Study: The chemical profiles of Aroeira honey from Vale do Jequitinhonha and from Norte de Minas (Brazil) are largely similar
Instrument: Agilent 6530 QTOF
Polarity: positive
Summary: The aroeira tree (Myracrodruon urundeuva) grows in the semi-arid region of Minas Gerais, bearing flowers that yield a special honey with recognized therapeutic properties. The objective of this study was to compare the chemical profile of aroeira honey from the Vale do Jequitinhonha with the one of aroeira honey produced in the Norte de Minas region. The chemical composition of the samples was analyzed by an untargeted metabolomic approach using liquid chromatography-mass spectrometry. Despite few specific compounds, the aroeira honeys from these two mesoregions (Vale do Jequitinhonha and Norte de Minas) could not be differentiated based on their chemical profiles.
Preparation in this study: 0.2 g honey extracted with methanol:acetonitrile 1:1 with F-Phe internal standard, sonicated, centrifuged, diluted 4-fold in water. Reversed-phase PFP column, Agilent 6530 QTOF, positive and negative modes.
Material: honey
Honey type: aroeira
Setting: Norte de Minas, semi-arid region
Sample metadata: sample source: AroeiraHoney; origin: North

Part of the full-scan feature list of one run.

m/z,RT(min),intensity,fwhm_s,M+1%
496.203,11.43,1.1e3,6,-
278.058,11.43,1.1e3,4,-
210.144,11.43,1.1e3,4,-
403.188,11.43,1.1e3,7,-
249.109,11.43,1.1e3,5,-
248.076,11.44,4.0e3,6,-
335.101,11.44,3.8e3,39,-
254.110,11.44,3.2e3,5,-
363.111,11.44,2.1e3,6,-
136.074,11.44,1.8e3,5,-
432.159,11.44,1.2e3,7,-
167.034,11.44,1.1e3,8,-
293.126,11.44,1.1e3,6,-
321.116,11.44,1.0e3,7,-
503.179,11.44,1.0e3,3,-
235.092,11.45,3.2e3,12,-
109.063,11.45,1.8e3,8,-
369.060,11.45,1.7e3,12,-
239.086,11.45,1.5e3,6,-
348.083,11.45,1.4e3,15,-
488.267,11.45,1.3e3,4,-
170.993,11.45,1.3e3,9,-
336.100,11.45,1.1e3,10,-
409.090,11.45,1.1e3,21,-
305.098,11.45,1.1e3,4,-
401.158,11.45,1.1e3,5,-
393.149,11.46,2.2e3,2,-
332.138,11.46,2.1e3,12,-
273.098,11.46,1.3e3,7,-
193.049,11.46,1.1e3,7,-
174.089,11.47,1.7e3,5,-
297.236,11.47,1.4e3,4,-
339.226,11.47,1.2e3,10,-
261.128,11.47,1.2e3,9,-
349.099,11.47,4.2e3,61,-
118.917,11.47,2.2e3,10,-
211.126,11.47,1.5e3,4,-
205.080,11.47,1.3e3,3,-
446.795,11.47,1.3e3,35,-
335.140,11.47,1.1e3,5,-
375.136,11.48,1.4e3,8,-
214.032,11.48,1.3e3,5,-
144.041,11.49,4.0e3,4,-
120.073,11.49,1.6e3,3,-
308.085,11.49,1.4e3,12,-
270.085,11.50,3.0e3,5,-
230.009,11.50,2.6e3,5,-
163.072,11.50,2.0e3,12,-
395.199,11.50,1.4e3,10,-
310.104,11.50,1.4e3,5,-
207.028,11.50,1.2e3,20,-
515.147,11.51,1.5e3,7,-
100.928,11.51,1.3e3,5,-
407.195,11.52,1.3e3,7,-
172.036,11.52,1.8e3,9,-
179.140,11.52,1.1e3,35,-
283.141,11.53,3.2e3,4,-
309.119,11.54,2.2e3,5,-
307.108,11.54,1.1e3,4,-
377.148,11.55,2.4e3,5,-
149.092,11.55,1.8e3,17,-
144.172,11.55,1.6e3,31,-
259.122,11.55,1.5e3,5,-
293.130,11.55,1.5e3,4,-
382.144,11.55,1.3e3,10,-
428.102,11.55,1.3e3,5,-
317.125,11.55,1.2e3,4,-
392.185,11.55,1.1e3,4,-
289.124,11.55,1.1e3,3,-
105.033,11.55,1.1e3,6,-
331.104,11.56,3.7e3,5,-
296.127,11.56,3.6e3,5,-
384.202,11.56,3.2e3,4,-
171.146,11.56,2.8e3,6,-
337.120,11.56,1.2e3,5,-
132.078,11.56,1.1e3,10,-
235.088,11.57,2.5e3,5,-
213.079,11.57,1.9e3,5,-
271.112,11.57,1.5e3,9,-
441.295,11.57,1.4e3,11,-
297.127,11.57,1.3e3,5,-
353.160,11.57,1.3e3,4,-
410.166,11.57,1.3e3,5,-
303.107,11.57,1.2e3,7,-
253.135,11.57,1.2e3,4,-
371.098,11.57,1.1e3,11,-
489.234,11.57,1.1e3,5,-
171.097,11.58,2.3e3,5,-
459.126,11.58,2.1e3,5,-
455.179,11.58,1.9e3,7,43
240.136,11.58,1.5e3,5,-
419.154,11.58,1.5e3,4,-
477.161,11.58,1.5e3,5,-
439.159,11.58,1.4e3,2,-
167.104,11.58,1.3e3,18,-
423.160,11.58,1.3e3,5,-
469.081,11.58,1.3e3,4,-
506.212,11.58,1.1e3,3,-
193.068,11.58,4.8e3,6,-
431.135,11.58,4.6e3,3,27
625.249,11.58,4.2e3,3,37
212.089,11.58,3.1e3,5,-
185.114,11.58,3.0e3,10,-
135.078,11.58,2.8e3,5,-
407.121,11.58,2.6e3,5,-
609.259,11.58,2.4e3,3,52
153.088,11.58,2.3e3,6,-
325.033,11.58,2.3e3,5,-
153.019,11.58,2.3e3,9,-
309.083,11.58,1.8e3,5,-
195.065,11.58,1.5e3,4,-
647.227,11.58,1.4e3,3,-
245.075,11.58,1.3e3,8,-
311.007,11.58,1.2e3,6,-
515.154,11.58,1.2e3,9,-
332.132,11.58,1.2e3,2,-
641.215,11.58,1.1e3,3,-
122.130,11.58,1.1e3,10,-
255.056,11.59,4.7e3,5,-
387.189,11.59,4.7e3,6,32
421.168,11.59,4.6e3,4,-
225.018,11.59,4.5e3,6,17
603.267,11.59,3.8e3,4,43
389.109,11.59,2.6e3,4,-
252.106,11.59,2.2e3,7,-
157.120,11.59,2.2e3,5,-
453.112,11.59,2.0e3,4,-
213.076,11.59,1.8e3,9,-
282.108,11.59,1.5e3,6,-
443.157,11.59,1.3e3,6,-
150.123,11.59,1.3e3,10,-
481.108,11.59,1.3e3,4,-
279.088,11.59,1.3e3,6,-
143.103,11.59,1.2e3,4,-
194.069,11.59,1.2e3,6,-
207.134,11.59,1.1e3,5,-
249.040,11.60,3.2e3,7,-
414.267,11.60,2.6e3,22,-
505.207,11.60,1.9e3,4,-
265.099,11.60,1.5e3,10,-
460.152,11.60,1.3e3,6,-
295.109,11.60,1.1e3,8,-
257.132,11.61,3.1e3,7,-
361.116,11.61,1.4e3,3,-
277.095,11.61,1.4e3,6,-
255.116,11.61,1.3e3,17,-
241.119,11.62,4.1e3,5,-
641.334,11.62,2.1e3,4,39
478.168,11.62,2.1e3,5,36
270.115,11.62,1.6e3,7,-
281.095,11.62,1.2e3,3,-
321.121,11.62,1.1e3,8,-
152.014,11.62,1.1e3,8,-
389.152,11.62,1.0e3,7,-
108.079,11.63,2.9e3,50,-
244.938,11.63,1.8e3,19,-
133.062,11.63,1.4e3,19,-
325.109,11.63,1.2e3,4,-
253.106,11.63,1.2e3,3,-
120.080,11.63,1.1e3,4,-
285.110,11.63,1.1e3,4,-
121.061,11.63,3.2e3,6,-
232.130,11.63,2.9e3,41,-
229.138,11.63,2.6e3,5,-
259.119,11.63,1.6e3,6,-
395.166,11.63,1.2e3,7,-
381.084,11.63,1.1e3,8,-
150.120,11.63,1.0e3,2,-
528.220,11.64,2.0e3,5,-
349.091,11.64,1.8e3,4,-
135.114,11.64,1.5e3,9,-
529.224,11.64,1.2e3,3,-
116.973,11.64,1.1e3,28,-
273.169,11.65,1.7e3,14,-
251.125,11.65,1.2e3,8,-
291.111,11.65,1.1e3,8,-
269.099,11.66,1.5e3,5,-
212.065,11.66,1.3e3,5,-
351.131,11.66,1.1e3,3,-
267.111,11.67,2.8e3,5,-
412.173,11.67,2.7e3,4,-
191.101,11.67,1.8e3,5,-
237.104,11.67,1.4e3,14,-
346.174,11.67,1.4e3,4,-
158.056,11.67,1.1e3,10,-
383.186,11.67,1.1e3,5,-
114.089,11.67,1.1e3,22,-
384.189,11.67,1.1e3,4,-
181.051,11.68,2.1e3,7,-
414.190,11.68,2.1e3,5,-
150.124,11.68,1.6e3,7,-
261.099,11.68,4.4e3,5,22
537.250,11.68,3.9e3,4,29
223.128,11.68,3.2e3,9,-
227.122,11.68,2.9e3,5,-
195.089,11.68,2.5e3,6,-
337.116,11.68,2.1e3,9,-
129.100,11.68,2.0e3,58,-
261.128,11.68,1.7e3,7,-
217.077,11.68,1.7e3,4,-
